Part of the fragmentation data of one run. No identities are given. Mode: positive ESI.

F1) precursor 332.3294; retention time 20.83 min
Mass	91.0500	92.0531	332.3307
RA	14	2	100

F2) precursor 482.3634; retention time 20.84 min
Mass	115.0742	157.1255	283.1737	291.2130	369.3146	429.2997	465.3454	466.3463	467.3297	480.3327
RA	43	27	28	42	30	32	100	36	62	33

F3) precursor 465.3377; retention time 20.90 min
Mass	105.0734	107.0833	130.0604	131.0716	395.2937	396.3030	397.3063	413.2962	414.2997	415.3217
RA	15	12	14	9	100	20	82	18	13	45

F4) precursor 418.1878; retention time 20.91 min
Mass	103.0498	130.0628	131.0675	257.1124	258.1066	271.1152	273.1374	301.1320	302.1198
RA	11	100	8	4	6	4	13	34	9

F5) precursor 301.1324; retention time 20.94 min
Mass	115.0540	120.0538	130.0560	254.0880	256.1088	257.1794	258.0913	270.0913	284.1597	301.1288
RA	25	27	58	27	47	33	36	29	100	37

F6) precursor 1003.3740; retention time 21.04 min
Mass	383.1100	536.3052	555.1844	573.2263	641.2034	659.2257	727.2422	745.2508	831.2781	1003.3687
RA	6	5	10	5	7	5	7	6	5	100

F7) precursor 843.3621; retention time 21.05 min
Mass	281.1041	309.1324	310.1342	367.1435	386.1566	395.1591	453.1642	454.1953	471.1872	843.3562
RA	26	28	20	38	23	25	17	17	28	100

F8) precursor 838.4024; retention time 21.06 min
Mass	326.1052	373.1881	374.1791	431.2208	459.2142	460.2302	545.2684	632.2935	822.3752	838.4025
RA	54	69	97	51	63	78	65	94	63	100

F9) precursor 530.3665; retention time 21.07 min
Mass	96.0418	105.0696	115.0823	269.0985	327.1893	342.2350	357.0660	358.0614	386.1757	475.3141
RA	73	57	50	58	100	53	49	59	52	85

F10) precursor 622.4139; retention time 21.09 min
Mass	96.0408	144.0683	282.2062	294.2083	324.2121	342.2253	343.2297	360.2357	530.3672	531.3695
RA	15	7	9	13	20	67	12	10	100	24

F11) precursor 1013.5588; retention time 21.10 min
Mass	318.1458	336.1589	403.2396	530.3519	550.2891	580.2812	596.3111	597.3112	622.3995	1013.5588
RA	17	14	21	13	15	20	100	59	12	63

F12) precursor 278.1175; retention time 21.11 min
Mass	95.0435	103.0471	105.0725	120.0774	130.0622	146.0925	174.0553	233.0698	259.1401	278.1143
RA	15	29	56	21	45	14	15	14	15	100

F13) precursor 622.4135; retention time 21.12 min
Mass	96.0406	126.0520	144.0647	294.2021	324.2151	342.2252	343.2298	360.2313	530.3671	531.3708
RA	16	7	7	12	9	75	17	9	100	30

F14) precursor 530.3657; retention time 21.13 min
Mass	121.0618	284.0784	285.0749	294.2004	312.0822	313.0717	340.0682	341.0791	358.0825	359.0823
RA	15	35	22	18	49	36	61	15	100	49

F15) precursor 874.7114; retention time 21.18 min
Mass	350.2953	365.3125	366.3258	368.2989	385.3084	438.3484	439.3561	454.3846	858.6652	859.6872
RA	57	79	63	96	73	55	100	63	57	94

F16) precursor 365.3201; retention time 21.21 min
Mass	105.0673	107.0849	126.0480	129.0795	261.0905	271.2241	346.1904	347.2014	349.3011	363.2089
RA	69	100	62	70	61	62	80	86	76	80

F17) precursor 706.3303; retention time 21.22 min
Mass	327.1423	345.1503	346.1509	383.3297	385.3049	413.1667	414.1645	431.1866	500.2338	706.3350
RA	100	54	19	28	19	26	22	61	21	74

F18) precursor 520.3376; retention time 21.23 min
Mass	98.9815	104.1012	270.0768	288.0791	301.0956	344.0696	404.1391	502.3340	518.3321	520.3347
RA	7	24	22	23	6	9	12	6	6	100

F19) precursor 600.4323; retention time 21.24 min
Mass	101.0556	102.0581	259.1106	271.0865	309.2324	380.3296	397.2793	514.2592	583.4148	598.4976
RA	100	13	10	9	9	8	10	8	17	8

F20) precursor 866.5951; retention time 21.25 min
Mass	105.0573	311.0715	407.2770	430.3431	438.3670	448.2051	449.0909	475.3058	574.2043	751.2697
RA	90	78	76	75	100	73	78	76	76	86

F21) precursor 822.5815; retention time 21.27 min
Mass	353.2126	361.2233	367.1846	387.1858	403.0639	407.1477	461.2887	489.2346	502.2766	761.5131
RA	55	76	58	100	50	52	65	64	59	72

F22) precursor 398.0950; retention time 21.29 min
Mass	95.0811	282.0886	283.0834	326.0485	355.1204	361.2234	362.2408	370.0666	371.1206	380.3153
RA	68	71	100	74	63	64	78	66	67	83

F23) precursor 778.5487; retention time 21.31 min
Mass	309.1850	316.1216	343.1962	344.3931	346.2258	465.3228	621.2660	761.5263	762.5297	778.5460
RA	9	10	8	6	7	6	6	9	19	100

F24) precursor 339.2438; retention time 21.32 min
Mass	119.1026	120.0443	151.0517	264.7409	296.2953	310.3089	321.2582	323.1380	337.2367	339.2436
RA	10	13	15	11	23	24	16	25	42	100

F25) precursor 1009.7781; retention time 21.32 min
Mass	582.2865	865.6992	866.7384	867.7348	883.6904	884.7161	901.7210	938.7638	955.7352	956.7514
RA	100	46	53	34	85	40	32	31	32	31

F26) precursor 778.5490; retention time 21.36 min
Mass	285.0852	324.1460	383.2038	636.3852	684.5228	720.4545	761.5369	762.5313	763.5274	778.5472
RA	4	4	4	4	4	4	21	9	7	100

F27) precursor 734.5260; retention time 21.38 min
Mass	133.0920	270.0267	316.1051	339.2562	455.3171	547.3194	717.5003	718.5098	732.5443	734.5225
RA	2	2	3	3	3	6	23	7	11	100

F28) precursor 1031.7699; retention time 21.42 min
Mass	1030.7643	1031.2500	1031.7719
RA	3	1	100

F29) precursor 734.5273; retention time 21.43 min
Mass	307.2554	309.1936	349.2446	398.2414	715.5156	717.5108	718.4976	731.5020	732.5294	734.5238
RA	4	8	5	4	4	26	11	5	18	100

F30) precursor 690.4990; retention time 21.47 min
Mass	297.1758	303.2491	315.1784	345.1375	401.2099	673.4717	674.4700	688.4262	688.5375	690.4984
RA	3	4	3	5	8	46	19	3	3	100

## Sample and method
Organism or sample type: Bacteria (unidentified marine isolate)
Acquired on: micrOTOF-Q II
Study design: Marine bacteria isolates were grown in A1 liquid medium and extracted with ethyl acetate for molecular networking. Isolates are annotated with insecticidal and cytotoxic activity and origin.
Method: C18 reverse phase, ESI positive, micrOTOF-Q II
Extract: ethyl acetate
Medium: A1 liquid medium
Material: bacterial culture extract
Insecticidal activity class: C
Data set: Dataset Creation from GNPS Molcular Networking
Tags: Marine, Bacteria
Repository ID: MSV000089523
